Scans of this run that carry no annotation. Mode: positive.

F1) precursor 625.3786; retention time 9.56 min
625.375:54 622.414:23 604.406:22 570.325:32 569.321:37 514.260:23 513.259:50 496.269:25 457.189:36 445.278:22 389.253:26 318.190:20 317.694:25 302.714:40 267.173:27 233.177:75 215.144:39 191.909:31 190.900:100 186.125:50 173.114:26 87.045:30

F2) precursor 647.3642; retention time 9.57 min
647.364:70 338.106:14 337.104:100 337.042:5 235.160:4 175.129:4

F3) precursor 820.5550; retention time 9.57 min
820.552:100 818.589:18 818.069:19 816.547:4 797.559:6 769.026:4 764.546:3 764.179:5 585.399:3 536.353:3 371.245:6 369.898:4 337.102:4 254.156:3 235.162:11 233.175:8 206.138:7 175.135:4 157.126:17 117.093:9 99.079:5 87.044:5

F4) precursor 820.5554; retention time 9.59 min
820.552:100 818.579:20 818.076:24 817.569:5 816.566:6 797.558:6 764.536:5 764.175:3 603.412:3 483.034:2 371.245:4 337.232:2 337.102:4 313.197:3 264.188:4 235.157:5 233.166:3 206.141:7 190.907:3 158.128:3 157.123:9 99.080:5

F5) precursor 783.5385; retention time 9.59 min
783.533:100 781.878:29 781.589:12 781.534:35 781.195:23 781.042:7 780.539:12 780.225:6 779.196:5 538.388:5 429.293:8 316.205:7 247.834:8 244.171:9 233.171:5 215.145:6 200.120:8 117.088:7 115.075:8 101.098:7 87.045:21 81.032:7

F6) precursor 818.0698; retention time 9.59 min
818.075:100 816.113:24 816.061:41 815.922:15 815.563:86 815.034:67 814.547:78 798.552:12 798.049:23 797.550:16 794.432:16 769.030:13 768.545:13 764.176:15 431.809:13 424.090:12 365.136:13 341.207:12 337.109:18 175.137:13 157.122:59 87.042:17

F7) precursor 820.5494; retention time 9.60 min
820.554:100 818.905:3 818.584:45 818.074:32 817.576:4 817.082:4 798.065:7 797.544:6 779.530:3 696.257:4 573.004:4 527.358:4 485.309:4 371.246:4 295.180:3 235.163:5 233.179:5 207.145:3 206.146:6 203.121:3 157.122:10 101.100:3

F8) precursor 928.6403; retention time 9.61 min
928.654:92 926.667:18 926.169:15 925.681:15 925.611:12 925.001:15 924.030:27 909.122:14 908.111:45 907.618:22 878.636:10 844.543:12 843.542:10 687.744:11 632.440:10 575.100:12 355.153:13 337.107:13 319.214:11 175.129:12 87.044:100 81.031:12

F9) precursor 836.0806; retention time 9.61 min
836.077:100 834.090:5 833.606:24 833.548:5 833.214:6 833.107:21 832.934:5 808.006:6 801.203:4 784.207:10 756.526:5 755.962:5 524.263:10 389.256:9 371.233:6 338.111:8 337.110:14 294.211:4 273.199:4 215.159:4 200.123:6 157.124:4

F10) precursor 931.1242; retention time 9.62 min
931.123:100 929.148:24 928.644:36 928.143:32 927.676:2 927.167:1 908.608:2 908.119:7 907.621:3 907.592:4 850.074:2 844.054:2 337.105:3 214.137:2 203.127:2 200.124:3 175.130:2 87.044:12 81.030:2

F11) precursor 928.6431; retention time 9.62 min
928.648:100 926.688:15 926.166:17 925.023:12 924.009:21 909.116:11 908.627:23 908.559:17 908.119:45 907.734:11 907.612:67 423.800:11 341.195:15 338.108:10 337.103:16 319.213:13 256.119:12 203.128:20 159.142:11 145.086:16 117.089:22 87.043:73

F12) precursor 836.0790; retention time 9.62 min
836.079:100 834.101:11 833.604:13 833.430:6 833.101:26 784.240:4 783.854:6 783.536:5 782.843:9 759.029:5 756.992:8 365.135:4 338.118:4 337.103:16 331.233:4 295.864:4 206.144:6 157.116:5 101.075:5 99.080:13 87.044:12 81.030:17

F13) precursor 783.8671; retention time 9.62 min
783.875:100 782.214:19 781.870:25 781.544:25 781.482:5 781.199:25 780.241:6 779.880:5 778.987:4 767.523:5 763.403:4 758.519:5 737.262:5 661.444:4 291.217:4 233.175:5 186.124:7 175.133:8 117.087:9 115.076:5 87.044:15 81.033:6

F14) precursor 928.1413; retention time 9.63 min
928.138:100 926.167:23 925.687:17 925.647:17 925.118:9 923.996:31 909.135:10 908.624:17 908.119:36 907.619:39 879.092:8 687.806:7 631.408:7 589.368:7 475.279:7 399.235:7 341.193:8 316.202:8 203.131:25 88.047:7 87.044:87 81.031:9

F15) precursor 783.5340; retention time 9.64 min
783.533:100 781.887:20 781.554:10 781.208:26 780.586:7 780.527:6 780.229:11 779.882:6 777.547:6 679.475:7 619.378:6 545.376:5 417.249:7 411.964:6 371.235:5 273.197:5 228.133:5 203.129:12 175.134:11 125.077:6 117.090:23 87.045:15

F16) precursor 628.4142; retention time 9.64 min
628.413:100 626.745:14 626.404:16 625.479:11 596.903:12 473.235:10 371.240:11 337.103:11 311.256:12 290.835:13 267.178:12 229.150:22 223.060:20 209.030:11 200.121:15 190.897:23 173.150:11 157.126:14 117.087:19 99.073:12 87.042:42 81.031:26

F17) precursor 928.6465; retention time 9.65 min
928.648:100 926.689:8 926.172:16 925.662:15 924.023:6 908.619:9 908.123:25 907.620:19 885.133:4 879.102:5 689.444:4 650.430:3 649.420:4 389.261:3 287.181:3 258.157:3 233.174:7 229.140:5 213.112:3 203.127:7 88.047:4 87.044:41

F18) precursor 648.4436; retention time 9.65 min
648.442:56 646.441:9 365.131:4 338.104:6 337.104:100 273.190:5 117.092:5

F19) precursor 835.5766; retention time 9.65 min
835.579:100 833.604:17 833.542:7 833.097:20 784.212:8 783.879:6 783.535:16 783.187:5 782.853:5 704.490:5 675.990:5 641.396:5 493.380:5 337.103:15 322.230:8 273.177:6 215.158:7 157.117:5 131.034:4 117.083:6 117.075:5 87.044:7

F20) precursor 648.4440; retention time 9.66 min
648.443:82 338.104:8 337.104:100 117.091:12

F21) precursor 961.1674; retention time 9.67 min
961.172:100 959.192:8 958.683:16 958.193:9 957.181:3 937.661:4 931.613:3 903.128:3 873.089:3 849.178:4 793.535:3 783.215:3 547.661:3 338.068:4 337.111:5 302.213:3 257.180:3 233.177:5 198.131:5 175.135:3 117.090:3 115.077:3

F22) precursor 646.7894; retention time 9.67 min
646.781:12 642.731:8 637.039:8 603.715:9 418.762:8 338.112:8 337.105:100 266.840:23 255.157:11 247.827:18 244.166:19 233.183:15 220.861:8 215.149:19 206.134:9 186.125:17 186.105:8 144.116:9 117.090:27 87.044:8

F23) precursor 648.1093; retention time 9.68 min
648.109:98 646.455:6 545.366:4 338.103:8 337.106:100 267.177:8 255.157:5 235.159:4 215.147:6 175.132:9 117.090:13

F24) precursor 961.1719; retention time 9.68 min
961.168:100 959.649:18 959.210:10 958.692:21 958.328:2 958.184:17 958.095:2 958.031:2 957.657:4 949.685:2 931.613:2 931.114:2 904.101:3 711.365:2 677.459:2 504.308:3 337.103:3 302.212:4 186.124:2 117.094:4 115.073:2 87.044:3

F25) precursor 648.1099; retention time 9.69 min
648.106:100 646.438:5 645.487:5 338.110:10 337.103:76 302.214:3 273.192:5 247.832:7 244.169:9 233.176:6 215.153:4 186.126:5 175.135:8 117.091:10 81.031:4

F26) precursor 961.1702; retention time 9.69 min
961.169:100 959.659:21 959.496:4 959.183:10 958.764:6 958.689:24 958.336:4 958.192:15 958.026:3 957.659:9 930.633:4 505.337:3 445.292:3 365.138:4 337.106:5 234.174:3 187.130:4 176.131:3 175.132:3 117.089:6 115.076:3 87.045:4

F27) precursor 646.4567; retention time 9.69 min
641.108:13 587.544:7 575.347:8 569.492:7 545.376:10 542.414:9 533.136:7 503.317:9 438.308:7 430.287:9 371.243:9 337.106:100 326.237:7 267.174:12 233.177:9 215.145:15 117.092:26 115.074:12 81.032:11

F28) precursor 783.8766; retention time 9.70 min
783.874:100 782.210:16 781.890:23 781.827:7 781.542:20 781.202:15 776.888:5 768.193:4 763.496:4 762.517:4 698.443:4 505.333:4 496.337:4 365.136:5 337.100:4 325.217:4 302.208:7 200.123:4 175.133:9 157.124:6 99.082:5 87.045:9

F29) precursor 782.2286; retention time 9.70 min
782.228:100 780.578:36 780.524:35 780.215:43 779.549:22 779.523:21 778.861:26 777.871:25 696.734:25 563.409:25 438.294:24 365.124:23 332.909:25 287.201:25 244.163:27 233.173:27 215.146:31 186.126:29 175.132:33 157.121:38 117.091:75 87.044:76

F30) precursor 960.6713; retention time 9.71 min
960.666:100 958.915:3 958.685:38 958.538:2 958.188:21 958.035:2 957.659:4 957.193:5 949.665:2 932.138:2 873.069:2 793.527:2 676.443:2 527.730:2 449.783:2 365.138:2 337.099:5 291.216:4 244.164:2 157.124:4 117.093:6 87.043:3

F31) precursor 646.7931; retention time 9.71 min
646.785:9 644.453:8 595.078:7 371.236:7 369.270:6 337.104:100 325.228:17 322.219:8 273.184:9 247.836:8 244.165:14 242.147:7 228.156:7 221.156:7 215.149:10 186.126:15 175.129:17 117.091:29 81.028:12

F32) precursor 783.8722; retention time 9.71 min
783.866:100 782.233:18 781.883:32 781.535:12 781.202:14 780.916:5 780.225:5 760.533:5 707.471:5 505.342:5 384.266:5 305.875:9 267.180:8 234.173:5 203.128:5 186.126:5 175.132:9 117.089:13 101.096:7 87.044:23 84.101:5 81.032:5

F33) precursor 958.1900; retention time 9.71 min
958.188:100 954.134:10 953.598:13 937.127:12 928.735:12 926.596:13 912.628:13 817.567:12 814.765:12 795.561:12 795.513:12 793.504:11 621.386:10 589.926:10 505.868:12 487.323:14 389.306:11 291.220:36 233.179:25 117.090:29 115.075:14 87.042:24

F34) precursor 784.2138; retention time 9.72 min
784.210:100 782.690:10 782.569:30 782.519:8 782.264:17 782.211:19 781.877:44 781.537:32 781.207:13 661.453:9 452.286:10 337.108:9 284.811:8 244.171:8 233.171:11 229.162:7 215.144:7 186.127:8 175.134:14 117.092:8 117.080:9 87.045:14

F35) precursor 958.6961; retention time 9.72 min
958.691:100 957.182:25 956.139:11 955.688:9 955.384:16 955.199:12 954.821:9 942.867:9 938.356:14 873.608:13 872.560:14 795.558:15 447.293:12 429.280:12 337.103:18 313.208:13 302.208:10 255.146:11 190.905:15 176.138:11 175.130:15 117.091:20

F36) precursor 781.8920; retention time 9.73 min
780.224:33 780.183:35 779.897:60 779.512:81 779.197:31 778.024:53 693.991:100 447.288:41 313.196:56 295.854:37 267.175:33 248.164:32 233.174:58 203.132:31 200.121:34 186.125:80 175.133:35 117.092:86 115.076:39 99.079:37 87.046:51 81.026:32

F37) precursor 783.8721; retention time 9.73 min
783.876:100 782.223:35 781.881:38 781.548:21 781.218:7 780.558:5 780.509:4 775.222:4 737.518:4 670.476:4 476.840:5 301.208:4 291.219:5 273.192:9 267.175:4 215.143:5 186.126:6 175.134:11 157.108:4 117.091:18 87.044:17 81.030:5

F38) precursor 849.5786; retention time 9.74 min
849.575:100 847.911:10 847.596:51 847.255:14 847.094:24 846.580:10 846.087:9 826.575:10 810.009:8 809.057:12 808.994:12 808.009:56 805.531:12 655.971:8 429.290:8 365.132:12 337.104:13 233.176:10 175.984:10 157.120:23 117.089:13 87.042:15

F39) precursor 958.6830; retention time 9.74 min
958.691:100 957.181:12 957.154:11 956.981:9 956.693:11 955.716:20 946.234:8 937.648:12 796.549:12 503.319:9 493.451:8 458.810:8 389.259:11 337.104:11 331.197:10 273.196:9 233.181:21 175.134:16 117.090:15 101.099:11 99.077:9 87.044:18

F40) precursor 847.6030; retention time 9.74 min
847.594:39 845.570:20 845.082:49 844.583:44 844.060:47 843.557:30 827.569:13 827.075:10 826.555:13 815.589:9 815.548:10 809.021:15 808.005:100 805.523:10 797.562:9 676.987:9 675.971:19 563.960:12 313.193:10 273.203:9 157.122:12 87.043:13

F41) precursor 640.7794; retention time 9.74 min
637.928:46 637.665:29 637.429:27 633.981:30 525.359:29 497.334:26 467.315:23 388.239:28 286.863:24 273.185:60 260.186:27 250.178:23 248.168:30 247.833:84 233.172:25 228.819:32 186.119:58 175.134:44 158.964:26 117.090:46 99.087:28 81.032:100

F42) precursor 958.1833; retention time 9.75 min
958.187:100 956.224:15 955.706:27 949.653:11 936.638:12 882.583:12 874.089:9 859.915:10 777.497:10 735.472:16 682.211:9 505.329:15 452.335:12 339.230:10 337.104:18 313.199:25 233.175:11 223.129:9 175.136:32 145.087:13 117.089:45 87.043:39

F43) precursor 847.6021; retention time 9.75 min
847.599:58 846.086:17 845.638:17 845.585:23 845.078:42 844.567:66 844.061:57 843.570:55 827.578:22 827.099:24 827.065:22 826.573:19 809.005:15 808.004:100 805.535:15 675.982:17 365.139:15 319.944:15 206.141:15 157.124:14 117.093:18 99.079:37

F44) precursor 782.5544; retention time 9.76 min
780.915:58 780.579:48 779.526:94 778.526:81 776.541:43 720.409:38 698.468:52 693.999:63 533.338:40 505.322:42 371.242:43 344.911:42 337.109:39 244.169:43 233.175:98 215.145:84 203.128:49 186.124:78 175.131:60 158.987:42 117.092:78 87.043:100

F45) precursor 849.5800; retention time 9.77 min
849.575:100 847.603:25 847.092:16 846.588:7 846.093:4 845.575:8 840.540:4 827.055:5 826.557:8 815.229:4 807.996:39 805.502:5 783.864:5 777.535:5 711.983:4 675.982:7 337.109:6 233.174:4 215.823:4 215.158:5 131.039:6 99.080:5

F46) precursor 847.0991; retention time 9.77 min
847.102:94 845.594:22 845.076:33 844.586:74 844.505:12 844.460:12 844.067:56 843.556:87 842.928:14 827.581:21 827.090:21 826.581:16 820.557:24 808.000:100 805.521:22 677.407:11 342.755:11 337.099:15 325.029:10 157.124:15 117.089:10 99.080:16

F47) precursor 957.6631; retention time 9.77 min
957.666:100 955.698:25 937.642:24 937.143:27 936.628:50 915.129:11 899.596:13 898.933:12 875.716:11 874.078:10 873.592:12 873.075:16 783.883:11 563.379:12 337.102:11 302.213:13 235.188:10 233.173:18 229.143:14 228.132:11 117.088:27 87.043:52

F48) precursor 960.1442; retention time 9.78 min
960.142:100 958.342:2 958.181:37 958.002:4 957.670:39 957.559:3 957.333:4 957.160:35 956.638:2 956.164:2 955.690:4 950.675:3 937.642:3 937.141:6 936.667:3 879.109:3 337.102:3 203.126:4 186.124:2 175.131:3 87.043:11 81.032:2

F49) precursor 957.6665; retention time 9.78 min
957.662:100 956.161:8 955.680:14 955.247:9 955.193:8 954.681:16 937.637:16 937.127:46 936.666:9 936.617:17 898.932:9 793.507:8 473.279:8 229.141:8 203.132:13 177.122:8 175.131:13 117.092:19 101.091:7 99.083:9 87.043:49 81.029:17

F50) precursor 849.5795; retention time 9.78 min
849.573:100 847.601:28 847.101:29 846.109:5 846.067:5 841.276:5 827.066:8 827.032:7 826.576:7 809.020:8 808.002:35 806.494:5 805.570:7 451.954:6 337.102:5 246.919:5 243.942:6 215.175:4 158.124:5 157.126:14 131.033:8 87.044:5

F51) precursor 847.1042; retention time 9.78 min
847.101:53 845.590:31 845.094:45 844.993:12 844.578:66 844.064:51 843.558:76 828.068:16 827.582:13 826.561:33 809.010:13 807.995:100 798.065:13 655.977:12 603.416:11 583.977:11 353.231:14 337.104:14 235.160:12 157.125:11 99.078:17 87.043:17

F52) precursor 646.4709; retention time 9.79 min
646.477:15 643.482:10 640.800:11 621.416:13 338.108:11 337.105:100 313.198:20 302.214:19 291.214:11 273.194:13 267.179:27 244.171:14 233.171:19 229.142:12 186.127:19 117.091:14 99.082:21 87.044:27 81.022:13

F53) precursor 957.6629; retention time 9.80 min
957.673:100 955.666:13 955.191:25 954.697:35 937.633:24 937.140:57 936.641:48 908.609:12 908.112:15 872.566:18 765.527:14 601.424:14 445.262:12 389.244:18 341.194:18 261.174:19 233.174:30 203.127:31 197.110:14 117.090:29 87.044:88 81.031:20

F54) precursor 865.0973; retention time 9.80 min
865.101:100 863.568:22 863.116:13 862.616:18 862.413:6 862.102:24 861.556:8 861.232:7 860.914:8 852.054:5 759.166:6 619.440:6 429.282:5 365.133:9 337.107:10 293.214:6 264.177:7 215.144:7 158.125:5 157.121:7 117.089:6 87.044:12

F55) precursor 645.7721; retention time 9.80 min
643.416:21 642.471:19 496.337:34 467.306:17 437.278:21 361.232:16 337.102:100 331.254:17 331.205:19 325.227:18 295.848:16 244.169:26 215.141:19 175.135:18 117.089:25 87.044:38 81.031:42

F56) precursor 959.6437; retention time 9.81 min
959.642:100 957.663:40 957.308:2 957.166:42 956.981:2 956.675:3 956.007:2 955.692:3 955.186:2 938.146:3 937.654:4 937.134:7 936.639:8 473.275:2 203.128:5 200.120:3 117.090:3 87.044:13 81.031:4

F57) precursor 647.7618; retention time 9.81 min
647.763:63 646.113:11 645.784:6 641.438:4 371.243:4 338.110:10 337.106:100 295.861:4 273.185:6 267.180:6 258.163:8 215.148:4 117.089:9 87.045:9 81.032:4

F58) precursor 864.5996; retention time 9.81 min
864.600:100 862.621:11 862.116:6 861.578:10 861.242:11 860.986:5 860.918:16 860.600:9 860.246:5 856.189:4 689.973:5 561.355:4 503.273:5 445.266:5 365.135:9 293.702:4 215.156:4 206.147:4 157.122:8 149.124:4 123.051:5 107.968:4

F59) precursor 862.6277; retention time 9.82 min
862.622:98 860.920:86 860.583:100 860.253:50 859.627:38 859.594:29 859.254:62 859.063:27 858.928:21 854.114:19 803.567:21 538.026:18 437.297:21 337.105:46 319.740:17 302.211:23 271.160:19 235.156:18 166.132:16 157.124:26 117.091:17 87.043:37

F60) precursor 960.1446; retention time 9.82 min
960.145:100 958.169:19 957.999:2 957.667:36 957.167:27 957.097:3 955.695:2 938.133:2 937.628:2 937.141:7 936.645:5 313.194:1 203.126:4 175.135:3 117.088:1 87.045:8 81.031:2

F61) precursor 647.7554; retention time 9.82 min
647.760:39 645.772:9 338.108:10 337.106:100 175.129:7 88.047:4 87.043:9 81.032:4

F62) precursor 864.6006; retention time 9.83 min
864.598:100 862.625:23 862.119:14 861.261:9 860.902:20 860.788:4 860.571:19 860.261:4 856.367:5 607.425:4 575.388:4 455.962:4 429.286:4 337.100:5 331.201:4 264.176:7 235.162:7 229.146:4 185.889:4 117.086:5 87.042:5 81.030:6

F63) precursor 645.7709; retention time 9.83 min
644.012:20 633.429:15 632.880:14 627.446:20 607.663:16 607.058:15 555.311:14 481.266:16 380.246:16 337.107:100 315.207:16 291.218:20 287.186:20 244.174:30 229.143:32 175.135:17 117.091:37 101.093:19 99.076:16 88.052:17 87.045:48 81.030:23

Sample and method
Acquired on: maXis
Run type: blank
Project: Danone fermentation study
